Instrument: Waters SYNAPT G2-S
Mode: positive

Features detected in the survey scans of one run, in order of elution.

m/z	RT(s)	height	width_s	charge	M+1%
306.144	96	3.5e3	6	-	-
251.103	96	3.3e3	6	-	-
240.134	96	3.0e3	10	-	-
277.154	96	2.9e3	7	-	-
186.112	96	2.9e3	7	-	-
250.144	96	2.8e3	7	-	-
244.129	96	2.7e3	8	-	-
171.113	96	2.6e3	8	-	-
215.139	96	2.2e3	5	-	-
141.055	96	1.9e3	10	-	-
164.107	96	1.9e3	7	-	-
335.167	96	1.7e3	7	-	-
206.082	96	1.7e3	9	-	-
195.065	96	1.7e3	8	-	-
339.156	96	1.5e3	24	-	-
181.050	96	1.3e3	6	-	-
193.133	96	1.3e3	8	-	-
126.023	96	1.1e3	14	-	-
151.039	97	8.2e3	4	-	-
206.118	97	8.2e3	5	-	-
132.102	97	8.0e3	6	-	-
213.123	97	5.9e3	5	-	-
261.144	97	5.0e3	9	-	-
205.097	97	5.0e3	8	-	-
383.152	97	4.8e3	8	-	-
310.176	97	4.5e3	8	-	-
198.124	97	4.1e3	5	-	-
195.076	97	3.5e3	5	-	-
237.123	97	3.1e3	6	-	-
164.038	97	2.8e3	6	-	-
165.093	97	2.7e3	5	-	-
223.144	97	2.6e3	8	-	-
197.081	97	2.6e3	12	-	-
318.165	97	2.0e3	6	-	-
363.156	97	1.2e3	7	-	-
181.133	97	1.0e3	11	-	-
148.042	97	1.0e3	7	-	-
221.081	97	5.6e2	6	-	-
207.065	99	7.2e3	5	-	-
313.139	99	6.0e3	5	-	-
130.050	99	4.4e3	13	-	-
258.080	99	4.1e3	4	-	-
226.069	99	3.1e3	5	-	-
203.118	99	2.9e3	7	-	-
277.118	99	2.7e3	9	-	-
140.071	99	2.4e3	5	-	-
301.176	99	2.2e3	12	-	-
422.202	99	1.8e3	4	-	-
203.081	99	1.5e3	5	-	-
252.086	99	1.3e3	15	-	-
147.079	99	1.1e3	8	-	-
125.060	99	1.0e3	12	-	-
246.114	99	9.3e2	12	-	-
255.084	99	8.0e2	8	-	-
337.176	99	7.2e2	7	-	-
373.155	99	6.9e2	6	-	-
287.160	100	5.2e3	5	-	-
155.070	100	5.0e3	5	-	-
219.115	100	4.3e3	5	-	-
133.086	100	4.0e3	12	-	-
253.155	100	3.8e3	5	-	-
241.154	100	3.0e3	11	-	-
178.086	100	2.7e3	5	-	-
123.044	100	2.6e3	6	-	-
282.146	100	2.0e3	5	-	-
158.060	100	1.8e3	7	-	-
163.039	100	1.6e3	10	-	-
246.077	100	9.8e2	5	-	-
309.180	100	8.9e2	6	-	-
300.159	100	8.3e2	6	-	-
244.098	100	7.0e2	8	-	-
233.127	100	6.3e2	8	-	-
196.097	101	5.1e3	4	-	-
152.071	101	5.0e3	5	-	-
110.060	101	3.5e3	4	-	-
262.110	101	3.1e3	8	-	-
328.102	101	2.9e3	6	-	-
210.075	101	2.6e3	7	-	-
191.118	101	1.8e3	9	-	-
352.149	101	1.2e3	9	-	-
314.159	101	1.1e3	7	-	-
396.127	101	7.0e2	8	-	-
271.060	102	7.6e3	4	-	-
245.160	102	5.4e3	5	-	-
231.171	102	4.8e3	4	-	-
623.123	102	4.5e3	4	-	-
214.144	102	4.1e3	7	-	-
284.147	102	3.5e3	6	-	-
183.113	102	2.8e3	7	-	-
310.146	102	2.7e3	6	-	-
155.118	102	1.5e3	8	-	-
159.029	103	7.4e3	5	-	-
116.050	103	4.6e3	5	-	-
401.237	103	4.5e3	4	-	-
220.063	103	3.4e3	3	-	-
144.066	103	2.5e3	5	-	-
423.220	103	1.8e3	4	-	-
254.150	103	1.1e3	10	-	-
401.181	103	1.1e3	12	-	-
362.217	104	8.5e3	7	-	-
223.096	104	7.0e3	4	-	-
241.106	104	5.0e3	5	-	-
181.086	104	4.8e3	4	-	-
272.094	104	4.1e3	7	-	-
208.060	104	3.8e3	4	-	-
121.065	104	3.5e3	11	-	-
200.165	104	3.2e3	4	-	-
317.120	104	2.8e3	8	-	-
177.112	104	2.3e3	15	-	-
360.201	104	1.4e3	8	-	-
212.128	104	1.3e3	17	-	-
239.088	104	9.2e2	8	-	-
161.060	104	8.6e2	18	-	-
120.081	105	7.1e3	13	-	-
273.075	105	3.9e3	4	-	-
164.036	105	3.0e3	4	-	-
325.088	105	2.6e3	8	-	-
259.075	105	2.0e3	4	-	-
365.084	105	1.7e3	4	-	-
223.060	105	1.5e3	7	-	-
303.136	105	1.3e3	11	-	-
213.111	105	1.1e3	8	-	-
317.122	105	1.1e3	6	-	-
276.089	105	9.4e2	4	-	-
335.161	105	8.3e2	11	-	-
111.081	105	4.2e2	5	-	-
274.111	106	6.2e3	5	-	-
146.060	106	5.8e3	4	-	-
107.049	106	4.2e3	5	-	-
257.084	106	4.1e3	6	-	-
202.107	106	3.7e3	5	-	-
149.060	106	2.7e3	5	-	-
189.052	106	2.4e3	6	-	-
141.091	106	2.1e3	6	-	-
123.081	106	1.9e3	9	-	-
192.065	106	1.9e3	4	-	-
129.067	106	1.4e3	5	-	-
128.107	106	1.3e3	10	-	-
133.065	106	1.2e3	12	-	-
293.115	106	1.2e3	6	-	-
127.076	106	9.8e2	7	-	-
209.081	106	9.1e2	18	-	-
320.117	106	7.9e2	9	-	-
196.133	106	6.0e2	6	-	-
137.060	107	8.7e3	4	-	-
153.055	107	6.2e3	4	-	-
332.134	107	6.2e3	5	-	-
283.165	107	5.3e3	4	-	-
211.144	107	4.1e3	5	-	-
156.102	107	4.0e3	5	-	-
216.123	107	3.1e3	4	-	-
250.111	107	2.9e3	5	-	-
462.290	107	2.9e3	3	-	-
200.128	107	2.7e3	5	-	-
125.060	107	2.0e3	3	-	-
237.159	107	1.8e3	6	-	-
125.096	107	1.8e3	4	-	-
467.245	107	1.6e3	4	-	-
151.075	107	1.4e3	20	-	-
245.186	107	1.4e3	6	-	-
313.185	107	7.6e2	6	-	-
171.102	107	6.2e2	5	-	-
254.102	108	6.9e3	4	-	-
225.123	108	4.8e3	6	-	-
178.086	108	4.4e3	4	-	-
221.128	108	4.4e3	4	-	-
180.102	108	4.1e3	5	-	-
265.154	108	4.0e3	4	-	-
283.128	108	3.7e3	4	-	-
445.263	108	3.0e3	4	-	-
359.133	108	2.9e3	3	-	-
259.108	108	2.4e3	3	-	-
248.128	108	2.2e3	23	-	-
211.096	108	1.5e3	4	-	-
146.096	108	1.1e3	4	-	-
251.139	109	6.9e3	4	-	-
427.135	109	5.0e3	4	-	-
192.102	109	4.6e3	5	-	-
295.129	109	3.8e3	4	-	-
406.206	109	3.7e3	3	-	-
178.050	109	3.4e3	6	-	-
131.086	109	3.3e3	8	-	-
198.112	109	3.1e3	8	-	-
167.106	109	2.5e3	9	-	-
205.097	109	2.3e3	6	-	-
163.112	109	2.2e3	6	-	-
351.105	109	2.2e3	5	-	-
481.178	109	2.1e3	3	-	-
246.170	109	2.1e3	8	-	-
153.091	109	2.0e3	8	-	-
145.101	109	1.9e3	15	-	-
152.107	109	1.9e3	4	-	-
164.108	109	1.9e3	5	-	-
150.055	109	1.6e3	4	-	-
106.065	109	1.4e3	4	-	-
117.072	109	1.1e3	10	-	-
173.096	109	1.1e3	7	-	-
232.117	109	1.1e3	9	-	-
327.155	109	9.4e2	13	-	-
341.126	109	8.1e2	13	-	-
